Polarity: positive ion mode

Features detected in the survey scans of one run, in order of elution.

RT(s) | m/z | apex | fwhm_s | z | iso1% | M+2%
313 | 449.112 | 3.4e1 | 5 | - | - | -
314 | 801.237 | 3.6e1 | 4 | - | - | -
314 | 550.236 | 3.2e1 | 6 | - | - | -
314 | 341.136 | 2.3e1 | 4 | - | - | -
314 | 452.023 | 2.1e1 | 6 | - | - | -
314 | 409.158 | 2.0e1 | 4 | - | - | -
314 | 401.167 | 4.9e1 | 3 | - | - | -
314 | 105.037 | 3.8e1 | 3 | - | - | -
314 | 123.047 | 3.4e1 | 4 | - | - | -
314 | 355.100 | 3.2e1 | 6 | - | - | -
315 | 263.977 | 2.7e1 | 3 | - | - | -
315 | 862.192 | 2.1e1 | 3 | - | - | -
315 | 538.235 | 1.9e1 | 5 | - | - | -
315 | 158.004 | 1.3e1 | 7 | - | - | -
316 | 588.077 | 6.1e1 | 2 | - | - | -
317 | 592.059 | 4.6e1 | 7 | 1 | 40 | -
317 | 590.091 | 2.5e1 | 2 | - | - | -
317 | 112.018 | 1.3e1 | 5 | - | - | -
317 | 1477.383 | 5.4e1 | 3 | - | - | -
317 | 1530.287 | 5.1e1 | 4 | 1 | 93 | 60
317 | 1970.477 | 5.0e1 | 3 | - | - | -
317 | 1017.254 | 4.3e1 | 5 | - | - | -
317 | 1478.367 | 3.6e1 | 3 | - | - | -
317 | 1007.244 | 3.3e1 | 4 | - | - | -
317 | 1033.288 | 3.2e1 | 3 | - | - | -
318 | 525.129 | 6.2e1 | 4 | - | - | -
318 | 522.250 | 5.3e1 | 5 | - | - | -
318 | 1249.324 | 2.5e1 | 5 | - | - | -
318 | 589.073 | 1.7e1 | 4 | - | - | -
318 | 1499.374 | 1.3e1 | 3 | - | - | -
318 | 690.215 | 1.0e1 | 3 | - | - | -
319 | 1010.179 | 2.4e1 | 2 | - | - | -
319 | 154.999 | 1.9e1 | 7 | - | - | -
319 | 497.475 | 1.1e1 | 4 | - | - | -
319 | 829.186 | 4.3e1 | 6 | - | - | -
319 | 102.091 | 2.0e1 | 5 | - | - | -
319 | 536.271 | 1.5e1 | 3 | - | - | -
319 | 565.169 | 1.4e1 | 5 | - | - | -
319 | 209.081 | 1.4e1 | 2 | - | - | -
320 | 925.237 | 5.7e1 | 3 | - | - | -
320 | 215.189 | 5.0e1 | 3 | - | - | -
320 | 771.210 | 3.9e1 | 3 | - | - | -
320 | 508.106 | 2.3e1 | 6 | - | - | -
320 | 584.389 | 3.9e1 | 4 | - | - | -
320 | 393.198 | 2.5e1 | 3 | - | - | -
321 | 133.104 | 5.5e1 | 5 | - | - | -
321 | 149.138 | 2.8e1 | 3 | - | - | -
321 | 191.144 | 5.9e1 | 4 | - | - | -
321 | 416.268 | 3.8e1 | 3 | - | - | -
321 | 994.276 | 2.0e1 | 3 | - | - | -
322 | 741.201 | 1.4e1 | 5 | - | - | -
322 | 102.095 | 2.0e1 | 2 | - | - | -
322 | 802.213 | 1.2e1 | 3 | - | - | -
323 | 835.261 | 5.6e1 | 4 | - | - | -
323 | 111.988 | 1.1e1 | 8 | - | - | -
324 | 182.985 | 2.0e1 | 4 | - | - | -
325 | 114.970 | 1.0e1 | 10 | - | - | -
326 | 520.238 | 4.7e1 | 7 | - | - | -
326 | 110.022 | 1.7e1 | 5 | - | - | -
327 | 149.034 | 1.2e1 | 3 | - | - | -
327 | 581.158 | 9.7e0 | 6 | - | - | -
328 | 491.123 | 4.3e1 | 8 | 1 | 45 | -
328 | 686.204 | 2.2e1 | 4 | - | - | -
328 | 111.984 | 1.4e1 | 7 | - | - | -
328 | 847.240 | 1.2e1 | 5 | - | - | -
329 | 510.148 | 1.4e1 | 4 | - | - | -
330 | 102.092 | 2.0e1 | 7 | - | - | -
330 | 479.126 | 1.2e1 | 5 | - | - | -
330 | 102.096 | 1.8e1 | 6 | - | - | -
330 | 747.202 | 1.3e1 | 5 | - | - | -
331 | 714.201 | 5.6e1 | 3 | - | - | -
331 | 186.966 | 2.2e1 | 7 | - | - | -
331 | 963.280 | 3.0e1 | 3 | - | - | -
331 | 672.195 | 2.6e1 | 4 | - | - | -
331 | 517.155 | 2.5e1 | 4 | - | - | -
331 | 790.146 | 2.3e1 | 2 | - | - | -
331 | 653.176 | 1.9e1 | 4 | - | - | -
331 | 609.279 | 1.5e1 | 5 | - | - | -
331 | 546.040 | 9.9e0 | 5 | - | - | -
332 | 514.151 | 2.6e1 | 3 | - | - | -
332 | 736.242 | 1.9e1 | 4 | - | - | -
332 | 760.225 | 2.5e1 | 3 | - | - | -
332 | 641.200 | 2.2e1 | 7 | - | - | -
333 | 836.273 | 3.0e1 | 4 | - | - | -
333 | 761.219 | 2.9e1 | 2 | - | - | -
333 | 177.061 | 1.8e1 | 5 | - | - | -
333 | 794.223 | 1.1e1 | 4 | - | - | -
333 | 681.183 | 9.8e0 | 5 | - | - | -
334 | 433.238 | 3.9e1 | 4 | - | - | -
334 | 592.205 | 2.2e1 | 3 | - | - | -
334 | 793.205 | 2.2e1 | 4 | - | - | -
336 | 115.966 | 1.1e1 | 13 | - | - | -
337 | 112.020 | 1.9e1 | 8 | - | - | -
337 | 401.161 | 2.8e1 | 4 | - | - | -
338 | 599.305 | 5.7e1 | 5 | - | - | -
338 | 155.005 | 2.6e1 | 5 | - | - | -
338 | 102.096 | 2.5e1 | 8 | - | - | -
339 | 565.163 | 1.3e1 | 3 | - | - | -
339 | 766.297 | 2.8e1 | 4 | - | - | -
340 | 437.164 | 5.4e1 | 4 | - | - | -
340 | 419.154 | 5.2e1 | 5 | - | - | -
340 | 420.167 | 2.4e1 | 4 | - | - | -
340 | 112.019 | 1.6e1 | 18 | - | - | -
341 | 743.237 | 2.7e1 | 3 | - | - | -
341 | 186.963 | 2.2e1 | 10 | - | - | -
341 | 100.507 | 1.2e1 | 4 | - | - | -
342 | 115.968 | 1.4e1 | 8 | - | - | -
342 | 100.511 | 1.2e1 | 4 | - | - | -
343 | 774.259 | 2.7e1 | 5 | - | - | -
343 | 770.232 | 1.8e1 | 6 | - | - | -
343 | 177.059 | 1.0e1 | 6 | - | - | -
343 | 711.189 | 2.7e1 | 4 | - | - | -
344 | 285.177 | 3.3e1 | 6 | - | - | -
345 | 213.152 | 5.6e1 | 3 | - | - | -
345 | 655.175 | 3.4e1 | 4 | - | - | -
346 | 549.126 | 4.6e1 | 4 | - | - | -
346 | 128.956 | 3.7e1 | 39 | - | - | -
346 | 330.078 | 2.2e1 | 5 | - | - | -
346 | 492.140 | 1.9e1 | 4 | - | - | -
346 | 437.176 | 9.5e0 | 5 | - | - | -
346 | 331.081 | 5.6e1 | 4 | 1 | 20 | -
347 | 451.264 | 1.3e1 | 3 | - | - | -
347 | 927.834 | 1.1e1 | 5 | - | - | -
347 | 112.965 | 1.1e1 | 6 | - | - | -
348 | 271.196 | 2.4e1 | 5 | - | - | -
348 | 1127.151 | 2.4e1 | 5 | - | - | -
348 | 100.513 | 1.0e1 | 3 | - | - | -
349 | 102.092 | 2.6e1 | 13 | - | - | -
350 | 219.096 | 2.0e1 | 5 | - | - | -
350 | 113.967 | 5.7e1 | 40 | - | - | -
351 | 569.134 | 3.3e1 | 4 | - | - | -
352 | 115.967 | 1.6e1 | 4 | - | - | -
353 | 111.022 | 4.9e1 | 9 | - | - | -
353 | 237.964 | 4.7e1 | 4 | - | - | -
353 | 401.126 | 3.1e1 | 5 | - | - | -
354 | 121.033 | 3.7e1 | 3 | - | - | -
354 | 689.206 | 5.0e1 | 5 | 1 | 52 | -
354 | 1051.791 | 1.4e1 | 4 | - | - | -
355 | 527.166 | 2.7e1 | 6 | - | - | -
355 | 112.019 | 2.4e1 | 44 | - | - | -
356 | 1464.131 | 5.8e1 | 5 | - | - | -
356 | 186.960 | 1.9e1 | 5 | - | - | -
356 | 1137.453 | 1.3e1 | 4 | - | - | -
357 | 111.022 | 3.8e1 | 4 | - | - | -
357 | 1469.930 | 1.2e1 | 4 | - | - | -
357 | 367.121 | 2.6e1 | 4 | - | - | -
357 | 100.513 | 1.1e1 | 9 | - | - | -
358 | 110.021 | 1.6e1 | 12 | - | - | -
358 | 685.184 | 4.1e1 | 4 | - | - | -
358 | 1463.596 | 2.9e1 | 6 | - | - | -
358 | 182.983 | 2.0e1 | 4 | - | - | -
358 | 102.097 | 1.5e1 | 5 | - | - | -
358 | 100.509 | 1.2e1 | 5 | - | - | -
359 | 193.124 | 1.6e1 | 3 | - | - | -
359 | 130.972 | 3.0e1 | 6 | - | - | -
359 | 158.008 | 1.2e1 | 3 | - | - | -
361 | 113.968 | 5.2e1 | 7 | - | - | -
361 | 469.115 | 4.2e1 | 4 | - | - | -
362 | 598.159 | 1.7e1 | 4 | - | - | -
363 | 155.003 | 2.8e1 | 11 | - | - | -
363 | 599.127 | 3.5e1 | 3 | - | - | -
363 | 776.228 | 3.0e1 | 3 | - | - | -
364 | 827.283 | 2.5e1 | 3 | - | - | -
364 | 353.090 | 4.8e1 | 4 | - | - | -
364 | 761.203 | 4.1e1 | 5 | - | - | -
365 | 527.156 | 2.9e1 | 5 | - | - | -
365 | 762.194 | 2.1e1 | 4 | - | - | -
366 | 711.219 | 1.2e1 | 4 | - | - | -
366 | 114.973 | 9.5e0 | 6 | - | - | -
367 | 829.278 | 2.0e1 | 3 | - | - | -
367 | 331.082 | 4.3e1 | 8 | - | - | -
367 | 982.964 | 1.7e1 | 5 | - | - | -
368 | 669.180 | 3.3e1 | 4 | - | - | -
368 | 115.968 | 1.6e1 | 10 | - | - | -
368 | 824.336 | 1.5e1 | 4 | - | - | -
368 | 201.011 | 1.9e1 | 18 | - | - | -
368 | 158.007 | 1.2e1 | 5 | - | - | -
369 | 155.003 | 2.9e1 | 10 | - | - | -
369 | 570.335 | 1.1e1 | 5 | - | - | -
370 | 775.249 | 1.3e1 | 6 | - | - | -
370 | 130.970 | 4.3e1 | 10 | - | - | -
371 | 111.985 | 1.4e1 | 8 | - | - | -
372 | 102.095 | 2.2e1 | 9 | - | - | -
372 | 801.206 | 1.4e1 | 4 | - | - | -
372 | 139.967 | 1.2e1 | 6 | - | - | -
373 | 130.967 | 3.9e1 | 4 | - | - | -
373 | 643.175 | 2.1e1 | 4 | - | - | -
373 | 115.966 | 1.6e1 | 14 | - | - | -
375 | 130.972 | 3.6e1 | 5 | - | - | -
375 | 128.955 | 4.5e1 | 16 | - | - | -
376 | 316.167 | 3.7e1 | 5 | - | - | -
376 | 509.152 | 4.1e1 | 5 | - | - | -
376 | 329.067 | 1.3e1 | 4 | - | - | -
376 | 100.510 | 1.2e1 | 7 | - | - | -
377 | 288.064 | 2.3e1 | 4 | - | - | -
377 | 331.085 | 3.5e1 | 5 | - | - | -
377 | 807.336 | 2.6e1 | 5 | - | - | -
378 | 161.137 | 6.0e1 | 6 | - | - | -
378 | 613.158 | 3.7e1 | 6 | - | - | -
378 | 422.275 | 3.0e1 | 4 | - | - | -
